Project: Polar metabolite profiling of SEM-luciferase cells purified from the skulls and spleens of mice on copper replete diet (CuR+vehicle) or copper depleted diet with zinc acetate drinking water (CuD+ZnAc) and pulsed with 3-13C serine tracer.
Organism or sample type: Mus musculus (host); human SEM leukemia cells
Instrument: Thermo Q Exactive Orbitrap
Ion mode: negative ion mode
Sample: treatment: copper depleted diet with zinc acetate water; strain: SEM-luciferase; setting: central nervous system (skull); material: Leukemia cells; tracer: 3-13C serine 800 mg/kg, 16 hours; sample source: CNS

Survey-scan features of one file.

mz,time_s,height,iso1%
228.951,335,5.6e5,-
127.004,336,1.6e6,-
167.989,336,3.2e5,-
110.025,337,8.9e5,-
410.961,337,6.3e5,-
319.004,337,6.0e5,-
114.020,337,4.6e5,-
165.041,338,2.1e6,-
88.107,338,5.5e5,-
111.020,338,3.7e5,-
179.996,339,4.7e5,-
392.037,340,1.8e6,37
330.048,341,2.0e6,-
399.962,341,4.1e5,-
196.041,341,3.3e5,-
151.981,343,1.3e6,-
230.009,343,4.8e5,-
88.108,343,3.4e5,-
245.016,344,4.7e5,-
207.983,344,3.3e5,-
91.717,346,4.5e5,-
94.981,346,4.0e5,-
214.987,346,3.5e5,-
176.029,346,3.2e5,-
625.952,347,6.5e5,-
141.017,348,3.1e6,-
394.924,348,1.0e6,-
585.982,348,4.4e5,-
201.022,350,4.1e5,-
139.023,350,4.0e5,-
154.981,350,3.8e5,-
126.968,350,3.4e5,-
108.003,350,3.2e5,-
243.063,350,2.2e5,-
189.004,352,3.5e5,-
198.015,352,3.3e5,-
292.032,352,3.3e5,-
201.026,353,1.6e6,-
458.907,353,3.9e5,-
114.020,353,3.6e5,-
